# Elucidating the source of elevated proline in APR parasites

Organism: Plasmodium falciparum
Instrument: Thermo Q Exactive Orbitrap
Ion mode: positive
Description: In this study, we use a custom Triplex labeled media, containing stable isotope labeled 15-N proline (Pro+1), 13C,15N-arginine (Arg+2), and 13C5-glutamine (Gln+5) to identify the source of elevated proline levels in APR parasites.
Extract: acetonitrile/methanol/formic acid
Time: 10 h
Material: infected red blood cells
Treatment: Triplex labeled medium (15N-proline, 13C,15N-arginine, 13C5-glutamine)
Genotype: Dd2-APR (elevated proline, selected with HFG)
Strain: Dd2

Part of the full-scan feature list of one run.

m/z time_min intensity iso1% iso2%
258.280 5.74 2.8e6 18 -
243.288 5.74 2.1e6 8 -
242.285 5.75 1.1e7 - -
244.264 5.76 6.2e6 16 1
302.306 5.76 3.1e6 20 -
200.238 5.76 3.0e6 14 -
172.957 5.76 1.6e6 - -
182.986 5.76 8.4e6 4 8
110.020 5.76 4.1e6 - -
141.959 5.76 3.9e6 3 4
98.512 5.76 2.4e6 - -
138.996 5.76 2.2e6 5 9
159.969 5.76 1.8e6 - -
154.991 5.76 1.7e6 3 -
146.981 5.77 1.7e6 - -
112.051 5.80 1.3e7 5 -
244.093 5.80 4.5e6 - -
100.076 5.81 1.2e7 - -
266.075 5.81 8.6e6 10 -
487.179 5.81 2.5e6 21 4
214.253 5.81 7.0e6 16 1
230.248 5.81 3.2e6 - -
231.171 5.83 2.4e6 - -
100.076 5.84 1.1e7 - -
288.290 5.84 3.7e6 18 -
110.020 5.86 5.2e6 - -
141.959 5.86 4.7e6 3 4
217.155 5.86 4.4e6 - -
98.512 5.86 3.6e6 - -
138.996 5.86 2.7e6 5 9
172.957 5.86 2.3e6 4 30
113.964 5.86 2.2e6 - -
159.969 5.86 2.0e6 5 5
182.986 5.87 9.8e6 5 9
144.982 5.87 5.7e6 4 42
154.991 5.87 2.4e6 4 -
100.076 5.88 1.2e7 - -
274.274 5.88 1.6e6 19 -
130.159 5.93 2.7e7 0 -
131.163 5.93 2.4e6 5 -
110.020 5.94 2.0e6 - -
250.080 5.94 1.7e6 14 -
118.065 5.95 2.0e6 - -
203.139 5.96 1.7e7 10 1
228.269 5.96 2.8e6 17 -
100.076 5.96 1.2e7 - -
170.081 5.97 2.1e6 9 -
110.020 5.97 2.0e6 - -
327.337 6.00 2.2e6 21 -
141.959 6.03 1.6e6 - -
130.159 6.09 1.6e6 - -
110.020 6.23 1.9e6 - -
144.982 6.24 6.6e6 4 -
182.986 6.24 5.0e6 5 11
141.959 6.24 2.5e6 4 7
138.996 6.24 1.7e6 - -
100.076 6.25 1.1e7 - -
182.986 6.29 3.7e6 - -
141.959 6.29 1.7e6 3 -
100.076 6.36 1.2e7 - -
100.076 6.42 1.2e7 - -
182.985 6.42 2.6e6 5 14
766.575 6.47 1.8e6 49 -
188.071 6.48 2.3e6 12 -
782.570 6.51 8.5e6 45 -
780.555 6.53 3.2e6 44 -
744.591 6.54 2.0e6 46 -
428.374 6.55 3.0e6 29 4
786.601 6.56 2.2e7 45 -
788.616 6.56 1.7e7 43 10
784.585 6.56 1.0e7 46 -
426.358 6.58 1.6e6 - -
774.601 6.59 7.3e6 43 12
772.586 6.59 3.3e6 45 -
84.508 6.60 5.7e6 - -
84.506 6.60 1.9e6 - -
760.586 6.62 1.6e8 45 12
758.570 6.62 4.8e7 45 -
184.074 6.62 2.4e7 6 1
84.508 6.62 6.9e6 - -
84.619 6.62 3.1e6 - -
125.000 6.62 2.5e6 2 -
84.284 6.62 2.1e6 - -
746.571 6.64 1.6e7 44 -
756.555 6.64 1.0e7 48 -
744.555 6.64 3.2e6 44 -
748.584 6.66 3.7e6 37 10
732.555 6.66 3.6e7 44 -
81.393 6.66 1.6e6 - -
734.570 6.66 4.3e7 42 11
730.539 6.66 5.6e6 46 -
128.131 6.66 2.4e6 - -
81.617 6.66 1.9e6 - -
128.131 6.68 5.5e6 - -
718.539 6.68 2.8e6 43 -
720.555 6.69 8.8e6 40 11
728.523 6.69 1.8e6 44 -
706.539 6.70 1.7e7 40 10
174.137 6.70 1.3e7 10 -
128.131 6.70 7.9e6 8 -
704.524 6.70 4.4e6 43 -
127.125 6.70 1.7e6 - -
692.524 6.73 1.8e6 40 10
678.508 6.75 2.1e6 41 10
100.076 6.76 1.0e7 - -
100.076 6.78 9.7e6 - -
100.076 6.84 9.7e6 - -
182.986 6.87 3.1e6 5 12
100.076 6.91 9.5e6 - -
184.074 6.97 3.5e6 5 -
74.096 6.99 1.9e6 - -
74.096 7.02 2.6e6 6 -
182.986 7.05 3.4e6 - -
144.982 7.05 1.8e6 4 43
86.096 7.05 2.4e6 6 -
141.959 7.06 1.8e6 3 5
132.102 7.07 3.6e6 - -
260.125 7.10 1.6e6 10 -
650.440 7.11 2.3e6 - -
100.076 7.11 9.5e6 - -
731.607 7.12 2.3e6 45 -
705.591 7.13 2.3e6 44 11
90.977 7.14 2.5e6 - -
729.592 7.14 1.6e6 45 -
90.977 7.15 7.2e6 - -
703.576 7.18 6.3e6 42 -
725.558 7.20 1.9e7 44 11
104.107 7.20 1.9e6 - -
226.952 7.21 2.8e8 - -
430.914 7.21 6.1e7 - -
362.927 7.21 5.6e7 - -
498.902 7.21 3.0e7 - -
294.939 7.21 1.3e7 5 -
736.858 7.21 1.6e6 - -
90.977 7.21 7.3e7 - -
634.877 7.21 1.9e7 12 5
228.956 7.21 3.6e6 - -
432.919 7.21 1.6e6 - -
566.889 7.22 2.4e7 10 4
702.864 7.22 1.6e7 12 5
227.955 7.22 9.9e6 - -
770.852 7.23 6.0e6 14 5
723.542 7.23 2.0e6 42 -
90.977 7.23 7.4e7 1 -
236.072 7.23 1.8e6 14 -
132.003 7.23 1.5e6 - -
158.964 7.24 1.1e8 2 -
431.918 7.24 4.4e6 - -
363.930 7.24 3.2e6 - -
499.905 7.24 2.5e6 - -
226.863 7.24 2.1e6 - -
226.989 7.25 1.7e6 - -
226.942 7.26 1.5e6 - -
90.977 7.26 6.7e7 - -
226.861 7.28 1.5e6 - -
697.526 7.30 1.8e6 42 12
227.042 7.30 1.5e6 - -
144.982 7.31 2.0e6 6 -
100.076 7.35 9.1e6 - -
100.076 7.38 9.9e6 - -
80.131 7.39 3.2e6 5 -
170.101 7.39 5.8e6 5 1
306.076 7.39 2.6e6 8 2
126.137 7.40 4.8e6 6 -
80.131 7.41 3.6e6 - -
182.986 7.41 3.3e6 4 12
144.982 7.41 2.4e6 5 45
141.959 7.41 1.6e6 3 6
164.930 7.47 6.1e6 - -
142.948 7.48 5.9e6 - -
108.084 7.48 2.8e6 - -
262.907 7.48 2.0e6 - -
86.060 7.48 1.9e6 - -
91.058 7.48 1.7e6 - -
90.074 7.49 2.2e6 - -
104.071 7.50 9.2e6 - -
87.044 7.50 4.0e6 - -
182.986 7.50 2.2e6 - -
180.904 7.51 3.6e6 - -
91.058 7.51 3.7e6 - -
158.922 7.51 1.7e6 - -
104.071 7.51 1.2e7 - -
108.084 7.51 7.9e6 - -
87.044 7.51 5.6e6 5 2
90.074 7.51 2.9e6 - -
100.076 7.52 9.4e6 - -
86.060 7.52 4.2e6 1 2
196.878 7.53 7.5e6 - -
190.912 7.54 1.9e6 - -
212.852 7.55 2.4e7 0 22
174.896 7.55 8.5e6 - -
274.874 7.55 5.1e6 4 22
122.925 7.55 2.9e7 1 15
206.886 7.55 1.4e7 2 22
290.848 7.55 9.5e6 4 29
296.814 7.55 2.1e6 - -
380.775 7.55 1.7e6 3 36
141.959 7.58 1.6e6 - -
228.989 7.59 5.4e6 - -
266.945 7.59 3.9e6 - -
250.971 7.59 1.7e6 - -
153.077 7.59 1.2e7 - -
148.061 7.59 2.5e6 6 -
106.069 7.59 1.7e6 - -
213.015 7.59 1.6e6 - -
135.067 7.60 6.2e6 - -
518.302 7.61 4.3e6 27 7
100.076 7.62 1.0e7 - -
562.328 7.63 2.0e6 28 10
104.071 7.63 1.9e6 - -
100.076 7.67 1.0e7 - -
504.286 7.68 2.6e6 27 7
123.055 7.68 1.0e7 6 -
255.098 7.68 6.8e6 12 1
100.076 7.75 1.1e7 - -
144.982 7.76 1.8e6 - -
90.091 7.82 2.5e6 - -
277.062 7.84 8.2e7 8 9
283.070 7.84 4.0e6 - -
132.066 7.85 4.9e6 - -
299.044 7.85 2.9e6 10 10
410.411 7.85 5.6e6 22 -
308.091 7.85 2.6e6 12 -
239.013 7.85 2.4e6 - -
515.162 7.86 1.8e7 17 15
370.165 7.86 1.9e6 12 -
261.088 7.86 7.5e7 9 -
500.191 7.86 7.9e6 - -
239.118 7.86 4.3e6 - -
239.200 7.87 4.0e6 - -
482.361 7.87 1.8e6 - -
263.084 7.88 3.7e6 - -
499.187 7.89 4.2e7 - -
738.289 7.89 4.4e6 - -
501.181 7.89 3.6e6 - -
715.304 7.89 4.9e6 33 20
239.106 7.89 1.2e9 8 4
477.206 7.89 2.7e8 18 8
240.105 7.89 6.9e6 - -
133.061 7.89 3.2e6 - -
240.913 7.89 2.1e6 - -
753.261 7.89 1.7e6 35 20
99.091 7.90 1.8e6 - -
237.324 7.90 1.7e6 - -
240.909 7.90 1.6e6 - -
737.286 7.91 1.4e7 - -
242.105 7.91 4.8e6 10 -
531.125 7.91 4.2e6 18 45
739.284 7.91 2.4e6 - -
293.025 7.91 2.3e6 - -
384.395 7.93 3.8e6 25 -
368.186 7.95 7.0e6 16 4
130.086 7.96 1.4e7 - -
239.149 7.96 2.2e6 10 -
469.197 7.99 5.7e6 20 -
231.098 8.00 3.9e6 11 -
283.070 8.00 3.8e6 9 -
130.050 8.01 3.6e6 8 -
390.192 8.01 2.1e6 - -
100.076 8.01 1.2e7 - -
135.067 8.01 8.1e6 - -
483.213 8.02 4.1e6 20 -
135.067 8.02 9.1e6 - -
152.093 8.02 6.7e6 - -
130.050 8.02 4.0e6 - -
147.077 8.02 3.0e6 6 -
245.113 8.04 3.9e6 11 -
144.982 8.05 4.3e6 - -
146.981 8.05 1.8e6 - -
71.062 8.05 1.7e6 - -
356.170 8.05 5.7e6 11 5
354.170 8.05 2.2e6 - -
355.166 8.05 1.9e6 - -
116.071 8.07 2.4e7 11 2
117.068 8.07 2.3e7 - -
118.071 8.08 6.5e7 4 -
71.062 8.08 2.7e6 6 -
141.959 8.08 2.1e6 - -
192.123 8.09 2.2e6 9 -
71.062 8.10 2.3e6 - -
203.139 8.13 5.6e6 10 -
247.167 8.13 1.7e7 13 -
104.107 8.13 9.6e6 - -
124.087 8.13 7.3e6 7 1
223.111 8.13 1.6e6 9 6
104.107 8.15 3.8e7 - -
104.107 8.17 1.3e8 - -
190.108 8.17 2.0e6 10 -
187.108 8.17 4.0e6 11 -
100.076 8.18 1.3e7 - -
104.107 8.19 4.9e8 5 -
105.110 8.22 3.1e7 2 -
104.107 8.23 6.0e8 5 -
104.107 8.27 3.0e8 - -
100.076 8.28 1.2e7 7 -
218.139 8.29 4.6e6 12 -
132.077 8.31 1.0e8 4 -
90.055 8.31 1.5e6 2 -
184.986 8.32 2.0e6 - -
154.059 8.32 1.8e6 5 -
136.048 8.32 1.7e6 6 -
139.988 8.32 1.8e6 5 39
160.133 8.33 9.9e6 9 -
104.080 8.33 1.5e6 4 -
104.107 8.37 5.4e7 - -
100.076 8.38 1.2e7 - -
100.076 8.41 1.2e7 - -
182.986 8.44 3.7e6 5 -
141.959 8.44 1.9e6 3 -
255.101 8.47 4.1e6 - -
277.083 8.48 1.7e6 8 4
262.129 8.55 2.1e6 12 2
152.036 8.55 2.5e6 - -
128.019 8.56 8.8e6 - -
242.000 8.58 3.4e6 25 26
151.036 8.59 3.3e7 11 14
128.020 8.59 1.2e7 3 15
110.009 8.59 8.1e6 3 14
169.046 8.59 4.2e6 12 16
265.016 8.59 4.0e6 27 27
123.041 8.59 2.7e6 4 17
100.076 8.59 1.2e7 - -
94.045 8.59 3.9e6 - -
82.537 8.59 1.9e6 - -
130.017 8.60 1.5e6 - -
100.076 8.61 1.2e7 - -
530.283 8.63 3.7e6 - -
204.124 8.65 7.1e7 10 1
262.165 8.69 4.5e6 13 -
146.118 8.74 3.7e7 7 -
125.986 8.77 1.1e7 - -
84.960 8.78 2.9e6 1 -
100.076 8.78 1.2e7 - -
167.013 8.78 6.8e6 - -
143.997 8.80 3.8e6 4 1
84.960 8.80 2.8e6 - -
162.113 8.82 5.1e7 7 -
188.128 8.82 4.6e6 10 1
118.087 8.82 2.3e6 - -
131.118 8.90 1.8e7 0 -
188.074 8.91 1.5e6 - -
156.042 8.93 1.8e6 - -
119.090 8.93 5.5e6 8 -
118.086 8.94 1.1e8 5 -
257.148 8.94 2.6e6 10 -
140.068 8.94 5.9e6 - -
100.076 8.96 1.2e7 - -
100.076 9.01 1.2e7 - -
100.076 9.02 1.2e7 - -
142.027 9.10 1.7e6 - -
142.027 9.12 1.8e6 - -
375.224 9.13 2.5e6 - -
279.155 9.13 1.6e6 12 -
239.106 9.14 1.8e6 9 5
118.086 9.16 2.1e6 - -
664.117 9.17 9.8e6 24 6
132.102 9.17 1.6e6 - -
144.102 9.18 2.0e6 - -
177.120 9.20 1.5e8 5 -
175.119 9.20 2.2e7 20 4
178.117 9.20 1.6e6 6 -
118.071 9.21 1.6e6 - -
142.027 9.24 1.6e6 - -
100.076 9.24 1.3e7 0 -
156.077 9.27 5.5e7 0 -
110.071 9.27 1.1e7 - -
157.080 9.27 3.6e6 3 -
178.059 9.27 2.5e6 - -
123.055 9.30 7.0e6 - -
116.071 9.31 2.2e6 - -
117.074 9.32 1.6e6 - -
135.098 9.32 1.4e7 4 1
117.087 9.32 5.6e6 5 -
116.071 9.32 2.0e6 - -
117.074 9.32 1.8e6 7 52
118.071 9.33 2.3e7 4 -
72.081 9.37 5.5e6 - -
72.081 9.38 5.0e6 - -
89.107 9.38 3.4e6 - -
89.107 9.39 2.7e6 - -
118.071 9.39 2.4e6 - -
72.081 9.40 1.0e7 - -
100.076 9.40 1.2e7 - -
72.081 9.40 1.1e7 - -
72.081 9.42 1.3e7 0 -
89.107 9.42 5.5e6 5 -
118.071 9.43 2.3e6 - -
130.087 9.44 1.5e7 7 -
147.113 9.44 1.5e7 7 -
309.166 9.45 1.5e7 13 2
331.148 9.45 4.9e6 14 2
229.155 9.49 5.3e6 12 -
89.107 9.49 2.6e6 - -
213.099 9.50 1.8e6 13 -
100.076 9.57 1.2e7 - -
72.081 9.58 2.8e6 - -
144.102 9.60 2.3e6 8 -
246.182 9.62 1.9e6 12 -
122.071 9.67 8.6e6 6 -
265.112 9.67 1.5e7 13 5
